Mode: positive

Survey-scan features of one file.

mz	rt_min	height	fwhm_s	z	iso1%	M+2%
341.307	8.38	1.3e4	3	1	21	-
719.542	8.38	4.1e3	9	-	-	-
633.151	8.40	5.1e3	3	1	54	42
633.145	8.40	4.1e3	3	-	-	-
217.107	8.41	7.5e3	2	-	-	-
718.537	8.41	1.1e4	11	-	-	-
149.081	8.41	4.8e3	47	-	-	-
220.023	8.41	4.5e3	11	-	-	-
406.265	8.42	5.0e3	22	-	-	-
220.026	8.42	4.5e3	4	-	-	-
745.559	8.44	7.6e3	19	-	-	-
744.558	8.46	2.3e4	19	-	-	-
776.586	8.46	7.4e3	3	1	21	-
732.558	8.47	1.7e4	4	1	36	-
737.515	8.48	5.4e3	5	1	48	-
567.378	8.48	9.5e3	4	1	27	10
688.537	8.49	2.5e4	4	1	36	9
693.488	8.50	9.8e3	5	1	40	-
209.203	8.51	1.5e4	2	-	-	-
284.297	8.51	1.5e4	1	1	20	-
316.933	8.51	4.3e3	1	-	-	-
644.508	8.51	3.1e4	4	1	34	7
649.463	8.51	2.0e4	4	1	37	7
782.851	8.51	1.1e4	10	-	-	-
872.535	8.51	7.5e3	15	1	40	-
471.333	8.52	5.0e3	21	-	-	-
605.438	8.52	3.2e4	4	1	30	-
600.483	8.52	3.1e4	4	1	30	6
229.139	8.52	8.0e3	17	-	-	-
217.104	8.52	7.1e3	8	-	-	-
427.304	8.52	6.7e3	26	-	-	-
628.509	8.52	4.2e3	2	1	45	-
556.455	8.53	2.4e4	4	1	33	5
889.527	8.53	7.7e3	16	1	43	-
584.488	8.53	7.0e3	4	1	35	-
517.386	8.53	2.8e4	4	1	28	4
473.361	8.53	1.0e4	4	1	26	-
512.428	8.53	7.5e3	4	1	33	10
540.462	8.53	7.2e3	4	1	32	-
522.596	8.54	1.1e4	4	1	39	6
149.082	8.54	4.7e3	3	-	-	-
229.142	8.55	8.1e3	4	-	-	-
708.507	8.55	2.6e4	9	1	39	-
814.569	8.56	4.9e3	12	-	-	-
686.436	8.56	5.0e3	12	-	-	-
511.399	8.57	4.0e3	3	-	-	-
467.370	8.58	6.8e3	3	1	32	-
423.344	8.58	9.1e3	3	1	25	-
663.453	8.59	3.1e4	10	-	-	-
685.435	8.59	1.2e4	11	-	-	-
166.106	8.60	6.2e3	36	-	-	-
413.474	8.60	2.3e4	2	1	3	-
149.023	8.60	1.3e4	4	-	-	-
429.241	8.60	8.7e3	3	1	27	15
121.028	8.60	4.2e3	4	-	-	-
792.585	8.61	9.2e3	11	-	-	-
217.104	8.62	7.6e3	9	-	-	-
229.139	8.62	7.6e3	8	-	-	-
248.055	8.63	4.2e3	3	-	-	-
401.343	8.66	4.5e3	3	1	31	-
234.040	8.67	2.1e4	163	-	-	-
441.237	8.67	5.0e3	11	1	27	-
459.302	8.67	1.1e4	3	1	32	-
504.361	8.67	4.7e3	3	1	30	-
403.238	8.67	3.9e3	3	1	31	-
766.569	8.68	1.4e4	10	1	39	20
220.026	8.68	5.6e3	92	-	-	-
248.055	8.69	4.3e3	7	-	-	-
807.568	8.74	1.4e4	13	-	-	-
236.070	8.75	4.2e3	3	-	-	-
217.104	8.75	5.8e3	4	-	-	-
734.561	8.77	7.2e3	15	1	20	-
754.532	8.80	3.0e4	14	1	38	-
733.555	8.80	2.9e4	13	-	-	-
550.628	8.80	7.4e3	4	1	42	10
279.092	8.81	1.1e4	5	-	-	-
229.139	8.83	6.1e3	2	-	-	-
312.326	8.84	1.2e4	4	1	22	-
229.142	8.86	6.4e3	16	-	-	-
441.297	8.87	6.0e3	6	1	27	-
419.315	8.88	3.9e3	7	1	32	-
166.106	8.91	4.6e3	25	-	-	-
166.102	8.93	4.5e3	3	-	-	-
521.510	8.95	8.4e3	7	-	-	-
560.501	8.96	1.3e4	6	1	33	7
520.509	8.97	2.7e4	5	-	-	-
284.297	9.00	1.7e4	1	-	-	-
209.203	9.00	1.5e4	2	-	-	-
332.334	9.00	1.0e4	2	-	-	-
310.312	9.00	6.1e3	1	-	-	-
167.994	9.00	4.7e3	1	-	-	-
316.928	9.00	3.9e3	3	-	-	-
217.104	9.07	5.5e3	3	-	-	-
217.107	9.28	6.2e3	4	-	-	-
279.096	9.29	7.0e3	4	-	-	-
166.103	9.30	5.0e3	3	-	-	-
279.092	9.31	7.5e3	9	-	-	-
217.104	9.32	6.6e3	3	-	-	-
229.142	9.38	6.9e3	5	-	-	-
279.096	9.43	7.5e3	5	-	-	-
229.139	9.43	6.9e3	6	-	-	-
429.372	9.47	3.1e4	3	1	27	5
279.092	9.48	8.4e3	4	-	-	-
284.297	9.50	1.6e4	3	-	-	-
209.203	9.50	1.6e4	2	-	-	-
332.333	9.50	1.1e4	2	-	-	-
280.099	9.50	7.9e3	3	-	-	-
141.000	9.50	6.7e3	1	-	-	-
310.312	9.50	6.0e3	1	-	-	-
167.995	9.50	5.8e3	1	-	-	-
316.931	9.50	5.0e3	1	-	-	-
375.212	9.50	3.9e3	2	-	-	-
136.022	9.52	4.7e3	169	-	-	-
229.142	9.54	9.2e3	9	-	-	-
229.139	9.56	8.8e3	2	-	-	-
217.107	9.57	9.3e3	5	-	-	-
229.142	9.61	8.6e3	6	-	-	-
217.104	9.70	1.0e4	26	-	-	-
229.139	9.71	8.7e3	3	-	-	-
229.142	9.73	9.0e3	12	-	-	-
279.092	9.74	9.9e3	4	-	-	-
279.096	9.74	9.9e3	5	-	-	-
279.096	9.79	9.7e3	3	-	-	-
279.092	9.84	9.5e3	4	-	-	-
279.096	9.89	1.0e4	4	1	20	-
217.104	9.94	9.9e3	9	-	-	-
738.548	9.95	8.9e3	6	1	43	22
304.303	10.00	3.0e4	2	-	-	-
332.334	10.00	1.2e4	2	-	-	-
310.311	10.00	6.0e3	2	-	-	-
280.095	10.00	5.6e3	3	-	-	-
316.934	10.00	4.7e3	3	-	-	-
167.994	10.00	4.1e3	2	-	-	-
133.065	10.00	4.0e3	2	-	-	-
217.104	10.01	1.1e4	37	-	-	-
832.580	10.01	5.5e3	26	1	55	23
110.071	10.01	5.2e3	146	-	-	-
229.139	10.01	1.0e4	3	-	-	-
279.092	10.03	1.2e4	31	-	-	-
125.085	10.04	2.0e4	144	-	-	-
109.076	10.04	5.4e3	145	-	-	-
123.092	10.06	1.2e4	139	-	-	-
229.142	10.08	1.0e4	23	-	-	-
217.107	10.10	1.0e4	2	-	-	-
722.553	10.12	4.1e3	5	1	38	-
162.103	10.12	4.0e3	145	-	-	-
766.571	10.15	3.9e3	18	-	-	-
558.483	10.17	1.7e4	4	1	38	-
518.493	10.17	1.3e4	4	1	31	8
744.589	10.18	4.0e3	19	1	49	-
492.477	10.18	9.1e3	4	1	31	7
519.491	10.18	4.1e3	5	1	26	-
430.378	10.24	2.6e4	4	1	21	-
220.026	10.25	5.5e3	9	-	-	-
532.383	10.25	9.0e3	7	-	-	-
185.115	10.33	6.8e3	96	-	-	-
217.107	10.40	9.3e3	4	-	-	-
236.070	10.41	4.9e3	3	-	-	-
229.142	10.44	9.0e3	6	-	-	-
141.001	10.50	8.9e3	2	-	-	-
312.329	10.50	8.7e3	2	-	-	-
393.214	10.50	7.1e3	2	-	-	-
280.099	10.50	6.6e3	2	-	-	-
310.312	10.50	5.3e3	2	-	-	-
167.994	10.50	4.6e3	2	-	-	-
111.091	10.51	1.3e4	13	1	9	-
138.103	10.51	9.0e3	82	-	-	-
166.107	10.51	8.7e3	73	-	-	-
150.102	10.51	6.4e3	13	-	-	-
274.273	10.51	4.0e3	3	-	-	-
230.141	10.51	3.9e3	3	-	-	-
100.112	10.51	4.8e3	16	1	10	-
149.082	10.51	4.8e3	115	-	-	-
97.076	10.52	4.7e3	114	-	-	-
369.350	10.56	2.9e4	4	1	26	4
724.568	10.56	6.5e3	3	-	-	-
437.194	10.57	8.0e3	4	1	25	-
663.495	10.57	6.1e3	4	-	-	-
236.073	10.58	9.8e3	15	-	-	-
218.151	10.58	3.9e3	8	-	-	-
413.266	10.58	3.3e4	2	1	22	-
405.261	10.58	3.1e4	3	-	-	-
669.418	10.58	2.4e4	3	1	30	-
158.964	10.58	2.1e4	3	-	-	-
361.234	10.58	1.3e4	2	-	-	-
881.755	10.58	7.7e3	3	1	58	-
254.141	10.58	5.4e3	3	-	-	-
229.142	10.58	5.3e3	3	-	-	-
326.876	10.58	5.2e3	3	-	-	-
907.769	10.58	5.1e3	3	1	55	-
301.075	10.58	5.0e3	4	-	-	-
534.483	10.58	3.9e3	2	-	-	-
165.112	10.59	1.5e4	2	-	-	-
106.059	10.59	1.4e4	1	-	-	-
713.442	10.59	1.0e4	2	-	-	-
121.966	10.59	8.9e3	1	-	-	-
421.207	10.59	5.7e3	2	-	-	-
189.114	10.59	4.9e3	13	-	-	-
123.963	10.59	4.3e3	1	-	-	-
441.297	10.59	4.1e3	2	-	-	-
